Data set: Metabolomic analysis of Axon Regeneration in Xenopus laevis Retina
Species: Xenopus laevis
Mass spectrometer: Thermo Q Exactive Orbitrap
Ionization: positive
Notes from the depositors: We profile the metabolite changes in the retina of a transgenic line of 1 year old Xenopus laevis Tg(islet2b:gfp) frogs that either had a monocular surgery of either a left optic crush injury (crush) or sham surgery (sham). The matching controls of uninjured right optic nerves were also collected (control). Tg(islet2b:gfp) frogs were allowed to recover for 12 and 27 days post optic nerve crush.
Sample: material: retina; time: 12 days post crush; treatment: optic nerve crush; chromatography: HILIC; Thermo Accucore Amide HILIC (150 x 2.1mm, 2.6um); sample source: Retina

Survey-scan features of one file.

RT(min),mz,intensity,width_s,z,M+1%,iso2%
0.57,453.2089,3.2e5,7,-,-,-
0.57,313.3207,3.1e5,10,-,-,-
0.57,631.3001,3.0e5,10,1,29,46
0.57,527.2739,2.9e5,10,1,34,39
0.57,597.3390,2.9e5,5,1,46,-
0.57,495.0897,2.9e5,8,1,18,-
0.57,520.3318,2.8e5,10,1,20,-
0.57,348.3255,2.7e5,10,-,-,-
0.57,537.3389,2.7e5,6,1,24,-
0.57,472.3624,2.6e5,10,1,31,-
0.57,675.3264,2.6e5,7,1,39,-
0.57,336.2738,2.6e5,10,-,-,-
0.57,742.4492,2.5e5,9,1,49,-
0.57,314.3047,2.5e5,10,1,28,-
0.57,326.2530,2.5e5,8,-,-,-
0.57,437.2350,2.4e5,10,1,21,-
0.57,368.4245,2.4e5,10,-,-,-
0.57,449.2866,2.4e5,6,1,36,-
0.57,387.0865,2.4e5,10,1,27,-
0.57,350.1662,2.4e5,10,-,-,-
0.57,270.2788,2.3e5,10,-,-,-
0.57,615.3261,2.3e5,5,-,-,-
0.57,708.4880,2.3e5,10,1,48,-
0.57,71.0736,2.3e5,7,-,-,-
0.57,641.3653,2.2e5,10,1,52,-
0.57,321.1305,2.2e5,9,-,-,-
0.57,543.2477,2.2e5,7,-,-,-
0.57,277.1046,2.2e5,5,-,-,-
0.57,428.3363,2.1e5,10,-,-,-
0.57,483.2477,2.1e5,10,-,-,-
0.57,101.1078,2.1e5,7,-,-,-
0.57,242.2839,2.1e5,10,-,-,-
0.57,497.2350,2.1e5,7,-,-,-
0.57,719.3523,2.1e5,4,-,-,-
0.57,366.2916,2.0e5,10,-,-,-
0.57,296.2943,2.0e5,10,-,-,-
0.57,571.2999,1.9e5,9,1,26,17
0.57,581.3650,1.9e5,7,1,35,-
0.57,338.2602,1.8e5,10,-,-,-
0.57,342.1011,1.8e5,7,-,-,-
0.57,188.1644,1.8e5,10,-,-,-
0.57,312.2891,1.8e5,10,-,-,-
0.57,400.3049,1.8e5,10,-,-,-
0.57,405.0526,1.8e5,6,-,-,-
0.57,509.2867,1.8e5,7,-,-,-
0.57,685.3915,1.7e5,8,-,-,-
0.57,285.3274,1.7e5,8,-,-,-
0.57,106.0654,1.7e5,9,-,-,-
0.57,129.1387,1.7e5,9,-,-,-
0.57,270.3150,1.7e5,10,-,-,-
0.57,94.0656,1.7e5,7,-,-,-
0.57,141.1385,1.6e5,12,-,-,-
0.57,330.3149,1.6e5,7,-,-,-
0.57,312.3620,1.6e5,10,-,-,-
0.57,150.1277,1.5e5,10,-,-,-
0.57,354.2844,1.5e5,10,-,-,-
0.57,511.0847,1.5e5,10,-,-,-
0.57,91.0545,1.5e5,5,-,-,-
0.57,481.2612,1.5e5,9,-,-,-
0.57,374.3411,1.4e5,10,-,-,-
0.57,174.1488,1.4e5,12,-,-,-
0.57,786.4751,1.4e5,12,1,37,-
0.57,354.1886,1.4e5,10,-,-,-
0.57,625.3911,1.3e5,10,-,-,-
0.57,479.0948,1.3e5,4,-,-,-
0.57,763.3786,1.3e5,7,-,-,-
0.57,233.0783,1.3e5,10,-,-,-
0.57,254.2839,1.3e5,14,-,-,-
0.57,155.1541,1.2e5,10,-,-,-
0.57,272.2942,1.2e5,5,-,-,-
0.57,228.2320,1.2e5,6,-,-,-
0.57,329.1929,1.2e5,12,-,-,-
0.57,132.0031,1.2e5,7,-,-,-
0.57,255.1563,1.2e5,9,-,-,-
0.57,368.3516,1.2e5,10,-,-,-
0.57,550.3494,1.2e5,10,-,-,-
0.57,729.4175,1.2e5,10,-,-,-
0.57,659.3523,1.2e5,13,-,-,-
0.57,546.3993,1.1e5,10,-,-,-
0.57,541.2609,1.1e5,5,-,-,-
0.57,391.1927,1.1e5,5,-,-,-
0.57,752.5143,1.1e5,10,1,54,-
0.57,229.2717,1.1e5,10,-,-,-
0.57,71.0821,1.1e5,10,-,-,-
0.57,340.3206,1.1e5,10,-,-,-
0.57,126.1108,1.1e5,10,-,-,-
0.57,153.1385,1.1e5,12,-,-,-
0.57,590.4251,1.1e5,12,-,-,-
0.57,75.0941,1.0e5,9,-,-,-
0.57,334.2865,1.0e5,10,-,-,-
0.57,271.1513,1.0e5,10,-,-,-
0.57,108.0811,1.0e5,7,-,-,-
0.57,193.1812,1.0e5,10,-,-,-
0.57,545.2447,1.0e5,4,-,-,-
0.57,560.4144,1.0e5,10,-,-,-
0.57,669.4173,1.0e5,12,-,-,-
0.57,289.1407,1.0e5,7,-,-,-
0.57,136.1121,9.9e4,10,-,-,-
0.57,302.2839,9.8e4,9,-,-,-
0.57,144.1382,9.7e4,12,-,-,-
0.57,389.2501,9.7e4,3,-,-,-
0.57,439.2213,9.0e4,9,-,-,-
0.57,121.9745,9.0e4,9,-,-,-
0.57,830.5017,8.8e4,10,-,-,-
0.57,341.2655,8.8e4,10,-,-,-
0.57,303.1413,8.7e4,12,-,-,-
0.57,117.1025,8.5e4,10,-,-,-
0.57,368.2886,8.3e4,9,-,-,-
0.57,678.4777,8.1e4,9,-,-,-
0.57,286.3099,8.1e4,13,-,-,-
0.57,703.3780,8.0e4,12,-,-,-
0.57,172.1694,7.8e4,15,-,-,-
0.57,608.3839,7.8e4,13,-,-,-
0.57,355.2811,7.8e4,6,-,-,-
0.57,525.2874,7.8e4,10,-,-,-
0.57,143.1178,7.5e4,16,-,-,-
0.57,465.2606,7.5e4,14,-,-,-
0.57,116.1436,7.3e4,10,-,-,-
0.57,551.3535,7.1e4,9,-,-,-
0.66,318.2915,9.7e5,5,-,-,-
0.66,113.1075,7.9e5,5,1,10,-
0.66,360.3616,7.8e5,5,1,28,-
0.66,240.1800,6.7e5,5,1,11,-
0.66,353.1446,6.3e5,4,1,25,-
0.66,273.1666,6.1e5,5,-,-,-
0.66,69.0454,6.0e5,4,-,-,-
0.66,282.3150,5.3e5,4,1,22,13
0.66,256.1749,5.1e5,5,-,-,-
0.66,132.1018,4.9e5,4,-,-,-
0.66,296.2425,4.8e5,5,-,-,-
0.66,277.1135,4.4e5,4,1,19,-
0.66,233.2008,4.3e5,4,-,-,-
0.66,217.1043,4.1e5,5,-,-,-
0.66,182.1901,3.9e5,5,-,-,-
0.66,196.2056,3.6e5,5,-,-,-
0.66,346.3096,3.6e5,4,1,24,-
0.66,167.1540,3.2e5,4,-,-,-
0.66,320.2885,3.2e5,4,-,-,-
0.66,261.1303,3.1e5,4,-,-,-
0.66,203.1751,3.0e5,4,-,-,-
0.66,331.2084,2.9e5,4,-,-,-
0.66,337.1456,2.7e5,5,-,-,-
0.66,326.3774,2.2e5,5,-,-,-
0.66,160.1330,2.1e5,4,-,-,-
0.66,336.2736,1.9e5,5,-,-,-
0.66,350.1660,1.9e5,5,-,-,-
0.66,279.0838,1.9e5,4,-,-,-
0.66,371.0915,1.8e5,4,-,-,-
0.66,366.2914,1.7e5,4,1,32,-
0.66,348.3254,1.6e5,5,-,-,-
0.66,326.2529,1.6e5,5,-,-,-
0.66,270.2786,1.6e5,4,-,-,-
0.66,533.3867,1.6e5,5,-,-,-
0.66,313.1979,1.5e5,4,-,-,-
0.66,285.3274,1.5e5,5,-,-,-
0.66,368.4242,1.5e5,5,-,-,-
0.66,495.0894,1.5e5,4,-,-,-
0.66,342.3360,1.5e5,4,-,-,-
0.66,127.1229,1.5e5,5,-,-,-
0.66,493.3126,1.5e5,4,-,-,-
0.66,567.3476,1.4e5,5,-,-,-
0.66,434.2659,1.4e5,6,1,26,33
0.66,338.2600,1.4e5,4,-,-,-
0.66,242.2837,1.4e5,4,-,-,-
0.66,312.2890,1.4e5,4,-,-,-
0.66,611.3737,1.4e5,5,-,-,-
0.66,281.0996,1.4e5,5,-,-,-
0.66,365.1565,1.3e5,4,-,-,-
0.66,217.0773,1.3e5,5,-,-,-
0.66,347.1299,1.3e5,5,-,-,-
0.66,111.0918,1.3e5,4,-,-,-
0.66,320.2940,1.3e5,5,-,-,-
0.66,155.1443,1.3e5,4,-,-,-
0.66,296.2941,1.2e5,4,-,-,-
0.66,409.1825,1.2e5,5,-,-,-
0.66,374.3409,1.0e5,5,-,-,-
0.66,511.0845,9.9e4,5,-,-,-
0.66,631.2998,9.8e4,3,-,-,-
0.66,312.3618,9.8e4,5,-,-,-
0.66,405.0525,9.7e4,4,-,-,-
0.66,174.1850,9.5e4,5,-,-,-
0.66,291.2157,8.8e4,5,-,-,-
0.66,150.1276,8.5e4,4,-,-,-
0.66,129.1385,8.4e4,6,-,-,-
0.66,321.1303,8.2e4,5,-,-,-
0.66,453.2087,8.2e4,4,-,-,-
0.66,483.2474,8.1e4,4,-,-,-
0.66,685.3911,7.4e4,3,-,-,-
0.66,144.1381,7.3e4,6,-,-,-
0.66,403.1925,7.1e4,17,-,-,-
0.67,100.0871,2.1e5,4,-,-,-
0.67,115.1230,1.7e5,5,-,-,-
0.74,867.5237,2.5e5,4,-,-,-
0.74,603.3213,1.2e5,4,-,-,-
0.76,619.2823,1.6e5,5,-,-,-
0.80,353.1848,5.1e5,4,-,-,-
0.80,74.0981,1.4e5,5,-,-,-
0.80,511.0842,1.2e5,10,-,-,-
0.80,233.1742,1.1e5,13,-,-,-
0.80,602.2358,1.0e5,5,-,-,-
